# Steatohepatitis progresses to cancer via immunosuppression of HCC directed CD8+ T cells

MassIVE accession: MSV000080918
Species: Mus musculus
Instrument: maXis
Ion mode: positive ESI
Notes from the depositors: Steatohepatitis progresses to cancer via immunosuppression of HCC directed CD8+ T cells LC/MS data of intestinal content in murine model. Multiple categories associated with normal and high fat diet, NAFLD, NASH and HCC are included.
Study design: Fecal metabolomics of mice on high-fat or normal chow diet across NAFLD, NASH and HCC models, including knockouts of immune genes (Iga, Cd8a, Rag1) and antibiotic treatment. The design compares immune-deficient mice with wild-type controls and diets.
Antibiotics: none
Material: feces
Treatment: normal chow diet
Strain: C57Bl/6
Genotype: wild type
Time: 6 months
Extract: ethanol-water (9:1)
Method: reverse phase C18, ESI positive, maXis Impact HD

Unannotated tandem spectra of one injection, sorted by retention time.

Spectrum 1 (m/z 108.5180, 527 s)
82.996:9 86.005:14 86.029:15 87.004:100 88.034:13 91.009:18 96.008:14 105.000:10 105.033:28

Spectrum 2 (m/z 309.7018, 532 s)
131.092:15 156.891:18 222.149:15 227.096:12 228.934:12 229.116:18 230.157:13 239.156:32 248.159:18 258.169:14 259.126:14 276.200:14 295.694:19 298.193:100 298.695:34 299.199:23 307.197:24 307.701:14

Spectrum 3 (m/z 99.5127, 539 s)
76.934:19 87.007:83 88.004:92 89.003:34 96.014:33 97.010:100

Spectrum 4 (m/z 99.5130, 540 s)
84.970:20 86.004:23 87.006:43 87.998:23 88.025:14 96.009:100 97.010:32

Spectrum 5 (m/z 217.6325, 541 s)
95.087:15 109.099:8 123.119:7 131.001:43 131.078:7 140.988:9 146.950:7 149.013:100 153.936:12 153.970:12 164.066:10 167.019:8 194.157:8 195.010:7 197.119:80 205.128:9 206.128:29 211.040:10

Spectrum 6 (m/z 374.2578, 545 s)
112.029:7 121.031:6 123.121:4 131.002:22 149.010:16 163.147:5 167.022:14 197.120:9 206.125:6 243.148:8 245.227:5 263.236:10 319.188:9 337.206:32 337.277:6 338.206:12 355.220:6 374.258:100

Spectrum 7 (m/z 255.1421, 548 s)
93.068:14 105.073:15 107.058:11 123.117:19 145.023:11 149.011:34 167.025:26 172.103:12 185.027:11 190.113:14 198.106:13 209.081:14 209.118:100 213.930:13 218.123:10 233.104:16 251.905:14 255.142:19

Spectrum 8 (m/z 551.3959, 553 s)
131.000:4 197.120:10 206.125:4 243.140:5 319.192:7 337.202:15 374.256:100 374.758:35 375.262:9 551.397:12

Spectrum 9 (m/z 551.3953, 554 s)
131.001:5 184.073:30 197.123:6 228.978:6 243.143:7 244.136:7 255.120:8 319.189:6 337.203:16 338.206:6 339.286:7 340.280:5 374.258:100 374.755:25 375.281:8 393.227:7 548.298:7 551.401:10

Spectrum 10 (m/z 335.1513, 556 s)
140.984:27 143.000:21 150.978:23 155.001:25 166.998:20 176.985:25 179.014:18 189.005:56 198.016:19 215.026:23 223.023:21 225.042:36 227.037:34 229.028:18 272.887:18 279.092:39 333.144:59 335.152:100

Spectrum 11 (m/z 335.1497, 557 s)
144.002:10 157.015:26 174.992:21 184.988:24 191.000:18 201.026:13 213.050:11 214.756:17 223.026:16 225.040:23 229.002:14 249.039:12 258.131:11 263.996:10 279.082:20 281.096:11 333.150:58 335.150:100

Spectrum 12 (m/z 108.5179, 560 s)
77.999:100 87.004:39 96.006:30 97.002:27 98.013:42

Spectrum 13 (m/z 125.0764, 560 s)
84.960:27 98.963:24 115.964:100 116.013:19 116.973:29 122.049:31

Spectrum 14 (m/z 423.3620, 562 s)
95.087:14 121.104:15 127.017:13 159.113:29 161.124:12 183.041:17 185.094:12 199.145:17 201.162:22 215.178:20 217.191:16 243.206:11 258.232:14 263.083:11 269.234:11 365.316:14 369.916:15 423.365:100

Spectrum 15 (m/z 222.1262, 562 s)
126.046:15 131.002:22 132.960:12 134.010:11 135.057:15 158.909:10 170.982:15 186.991:7 190.016:18 191.117:16 199.102:14 200.971:8 204.768:8 205.195:9 207.122:12 218.086:12 219.005:7 222.127:100

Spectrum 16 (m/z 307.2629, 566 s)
81.070:29 82.072:12 90.979:14 95.086:13 109.110:12 118.925:13 121.082:12 165.125:12 205.161:18 219.062:13 247.911:14 287.144:16 297.127:14 305.163:22 305.251:20 305.300:15 305.746:18 307.265:100

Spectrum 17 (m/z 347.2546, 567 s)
126.029:9 169.021:7 207.068:9 210.124:9 214.055:8 223.051:6 230.977:8 262.882:8 266.947:7 294.943:7 305.939:7 306.939:10 308.053:12 324.874:9 342.117:9 345.232:8 345.248:11 347.254:100

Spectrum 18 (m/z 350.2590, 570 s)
112.030:43 113.060:11 149.012:35 198.112:13 215.985:10 223.047:22 228.100:10 236.995:14 266.195:14 272.921:14 292.122:14 324.324:10 331.080:10 331.215:31 332.149:10 334.005:10 348.258:11 350.258:100

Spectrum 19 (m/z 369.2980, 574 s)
86.096:15 87.099:9 132.102:8 132.994:12 184.887:6 196.017:7 201.089:6 223.057:13 269.855:9 270.892:9 302.911:8 311.144:11 311.190:11 318.173:9 349.328:8 358.148:6 367.297:6 369.299:100

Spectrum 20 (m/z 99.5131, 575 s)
87.005:56 88.006:67 96.009:100 97.007:63 98.007:53

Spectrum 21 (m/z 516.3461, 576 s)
151.073:9 159.106:9 176.992:14 186.896:9 195.000:15 209.108:13 236.922:8 251.029:17 313.201:14 335.147:11 350.266:20 468.805:9 473.305:41 474.306:13 475.284:9 476.178:12 497.333:14 516.342:100

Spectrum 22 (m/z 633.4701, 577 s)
135.081:73 184.084:88 199.027:93 227.144:76 255.087:90 258.145:78 277.970:80 302.932:78 306.137:90 309.893:83 323.122:80 461.088:73 536.319:100 585.318:73 588.731:90 631.021:76 631.410:85 631.467:80

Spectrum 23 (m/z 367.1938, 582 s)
123.115:10 151.043:13 175.042:7 235.103:8 237.088:10 237.214:8 245.142:12 265.249:8 280.263:7 281.115:10 281.183:12 308.263:7 318.146:8 340.318:11 362.029:12 365.243:16 365.284:9 367.191:100

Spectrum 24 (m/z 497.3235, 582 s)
89.061:12 98.985:16 104.105:19 133.085:23 155.012:100 173.020:30 184.072:17 204.040:14 229.044:85 230.050:21 283.175:57 325.300:19 423.259:14 494.364:43 494.406:13 495.306:31 495.352:16 497.327:56

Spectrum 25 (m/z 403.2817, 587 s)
155.001:4 167.002:6 171.088:3 177.116:3 209.060:3 225.044:3 239.028:3 249.157:3 336.959:3 343.191:14 344.203:4 361.156:5 365.156:3 383.269:3 393.182:3 401.223:4 401.293:3 403.281:100

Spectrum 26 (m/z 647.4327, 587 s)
343.194:100 344.196:27 361.204:55 362.209:12 647.440:6

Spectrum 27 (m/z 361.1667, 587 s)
155.001:13 166.999:13 169.015:23 170.992:13 174.988:13 177.019:13 181.011:17 181.052:12 189.002:21 203.024:21 205.018:19 211.022:16 223.028:14 229.035:15 231.032:22 265.064:21 359.169:18 361.166:100

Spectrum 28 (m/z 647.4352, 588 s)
183.098:5 210.095:4 229.041:4 229.063:5 266.175:5 268.223:5 343.193:100 344.202:21 361.205:36 362.209:7 421.350:5 532.340:4 613.309:5 644.602:4 647.432:9

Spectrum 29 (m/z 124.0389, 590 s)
83.061:6 115.963:4 124.041:100

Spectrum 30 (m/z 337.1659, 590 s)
143.003:11 145.015:8 157.013:12 167.035:9 168.996:8 181.051:9 184.989:11 189.003:36 191.000:12 199.001:10 200.998:17 209.087:7 227.035:10 239.051:9 292.255:10 335.153:19 335.211:8 337.166:100

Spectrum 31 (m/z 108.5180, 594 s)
86.008:40 87.004:100 98.013:41

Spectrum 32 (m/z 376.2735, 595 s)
81.071:11 97.089:8 112.027:24 121.063:53 138.089:35 139.092:7 149.016:9 155.011:6 167.022:6 217.057:6 265.255:14 321.209:18 330.856:7 339.223:20 340.232:16 353.187:7 355.212:9 376.273:100

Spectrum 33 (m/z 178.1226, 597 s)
91.055:5 119.049:23 135.973:9 152.046:8 153.937:7 171.945:8 178.120:100

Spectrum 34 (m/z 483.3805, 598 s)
122.924:2 147.114:2 165.972:2 176.983:2 200.942:2 203.234:2 255.063:2 313.096:2 347.376:2 383.326:2 391.045:2 411.218:2 419.288:2 426.193:2 453.368:8 454.378:2 481.366:12 483.381:100

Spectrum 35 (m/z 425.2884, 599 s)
95.087:2 98.984:4 127.015:2 154.050:2 155.011:11 163.150:2 183.041:32 184.044:3 203.177:1 297.276:4 298.283:3 330.246:2 387.193:2 390.276:2 408.273:3 409.341:3 423.287:8 425.287:100

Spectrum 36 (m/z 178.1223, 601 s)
119.050:27 135.090:4 135.944:5 137.066:9 149.011:5 165.963:5 178.121:100

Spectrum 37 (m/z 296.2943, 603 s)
90.979:72 96.913:54 121.096:85 158.965:72 177.085:54 190.103:72 221.116:67 232.860:31 243.893:44 253.884:46 273.891:100 288.125:67

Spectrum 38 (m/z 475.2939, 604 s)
123.041:8 147.116:12 166.019:9 189.075:8 199.791:12 251.044:56 307.107:39 308.109:17 318.667:15 348.839:9 363.171:100 364.172:12 367.151:8 412.298:10 419.238:85 432.081:9 434.801:12 475.293:50

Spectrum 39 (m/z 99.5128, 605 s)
88.005:48 89.107:27 96.010:23 97.011:100

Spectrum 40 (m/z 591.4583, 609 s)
293.210:4 321.244:3 418.207:2 431.181:4 446.208:2 460.218:5 461.231:2 462.239:4 477.234:3 491.249:4 493.250:2 505.222:4 519.234:2 533.259:12 534.267:3 588.326:4 589.363:3 591.461:100

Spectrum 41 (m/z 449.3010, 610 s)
81.072:10 98.983:16 119.092:8 122.087:7 127.017:14 136.998:11 155.008:63 156.017:14 183.042:100 184.041:8 199.034:14 201.051:45 242.075:7 305.282:8 332.402:8 446.720:9 447.265:19 449.299:30

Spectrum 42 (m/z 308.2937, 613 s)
95.089:18 109.100:12 137.129:5 165.160:9 186.882:9 195.024:13 198.899:14 204.831:10 211.899:14 214.872:8 220.910:19 238.914:13 263.174:12 263.242:7 272.881:11 272.910:11 308.294:100

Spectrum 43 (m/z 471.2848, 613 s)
97.026:11 112.035:13 125.097:10 147.042:12 172.974:10 187.097:17 205.026:13 217.959:10 251.050:18 311.912:12 312.968:15 337.045:9 361.247:15 371.243:11 389.160:9 468.250:16 469.362:12 471.284:100

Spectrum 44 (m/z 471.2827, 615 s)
130.996:6 138.957:5 160.042:6 187.035:5 213.025:5 233.124:5 250.146:5 250.952:7 282.760:5 337.292:6 356.949:5 411.814:5 422.884:7 423.289:5 433.957:6 441.173:8 469.331:10 471.287:100

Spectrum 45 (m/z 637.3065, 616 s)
123.117:2 147.114:4 171.958:2 239.045:5 313.272:2 337.024:15 393.085:19 525.143:2 525.180:10 526.188:5 566.173:2 581.190:3 581.243:40 582.244:17 623.598:2 634.875:2 635.361:2 637.304:100

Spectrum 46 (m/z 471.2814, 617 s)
161.066:9 184.072:7 187.036:15 187.151:8 233.152:7 240.086:7 299.810:8 335.233:7 355.922:8 391.332:8 409.339:11 417.077:8 422.217:7 425.269:9 427.354:10 428.362:10 469.330:14 471.283:100

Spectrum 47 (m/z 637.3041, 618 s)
129.073:13 163.000:15 175.016:13 239.039:24 280.170:14 330.968:14 337.026:45 393.082:13 394.100:14 441.328:14 493.265:16 525.143:15 526.179:22 581.238:68 590.094:14 634.467:14 635.486:31 637.304:100

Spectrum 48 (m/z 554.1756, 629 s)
91.058:7 207.032:11 223.063:63 224.066:16 225.041:51 227.038:7 266.997:6 281.050:14 285.008:31 297.083:16 299.060:47 300.060:13 355.066:51 356.074:13 357.067:7 371.101:100 372.101:28 373.097:32

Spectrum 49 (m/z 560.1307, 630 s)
193.147:7 207.035:11 223.058:9 225.056:25 226.037:12 270.004:7 283.046:7 298.086:10 301.052:10 357.073:12 358.068:9 359.071:9 361.024:10 373.098:23 374.098:12 493.266:7 538.368:8 560.132:100

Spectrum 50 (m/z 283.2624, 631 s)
83.085:79 88.073:50 97.064:52 107.143:57 110.102:54 111.080:77 135.116:75 143.103:55 153.126:100 163.144:52 167.144:54 172.145:68 199.165:70 209.194:79 227.201:79 242.217:50 247.228:62 247.262:59

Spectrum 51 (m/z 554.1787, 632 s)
207.028:9 223.062:56 224.071:10 225.043:37 226.054:9 227.037:9 240.926:9 281.048:15 285.010:33 297.083:18 299.062:55 355.070:37 356.082:18 358.073:10 371.100:100 372.096:21 373.096:13 397.192:8

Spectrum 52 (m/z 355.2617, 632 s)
89.040:7 155.032:5 160.109:7 179.043:6 184.987:7 195.895:6 201.156:6 221.128:8 249.063:5 279.124:5 283.108:6 308.906:5 313.857:6 331.292:11 349.390:10 353.213:6 353.284:50 355.259:100

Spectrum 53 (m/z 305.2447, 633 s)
110.974:2 113.056:2 218.072:2 233.945:2 234.124:3 249.254:2 258.116:4 260.093:3 261.192:3 265.063:3 266.048:2 291.928:5 305.246:100

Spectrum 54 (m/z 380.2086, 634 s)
143.004:19 155.014:22 157.013:22 174.987:64 184.981:25 187.011:19 189.007:51 199.030:36 217.032:24 259.090:27 269.092:28 339.180:52 341.177:70 342.179:19 357.192:100 358.210:24 359.188:69 380.206:18

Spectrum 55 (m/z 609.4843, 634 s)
327.225:100 328.230:30 460.821:4 606.452:26 607.463:7

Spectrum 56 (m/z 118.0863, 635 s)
116.971:13 117.138:4 117.936:4 117.962:15 118.085:100

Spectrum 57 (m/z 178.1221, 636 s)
114.909:6 133.105:8 134.997:10 137.098:10 153.936:13 159.075:7 167.023:7 171.973:8 173.936:10 178.120:100

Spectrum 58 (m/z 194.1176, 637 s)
135.043:24 151.945:9 155.974:5 166.098:7 166.983:11 168.997:8 187.964:8 194.115:100

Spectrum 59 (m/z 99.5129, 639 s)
88.005:44 97.010:100 98.009:34

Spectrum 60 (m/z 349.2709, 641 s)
105.957:7 128.955:9 138.054:8 170.090:6 197.216:8 199.059:8 207.105:7 213.129:8 226.953:9 232.086:8 232.905:7 262.901:8 284.711:8 286.926:9 306.690:7 318.833:10 320.883:9 349.269:100
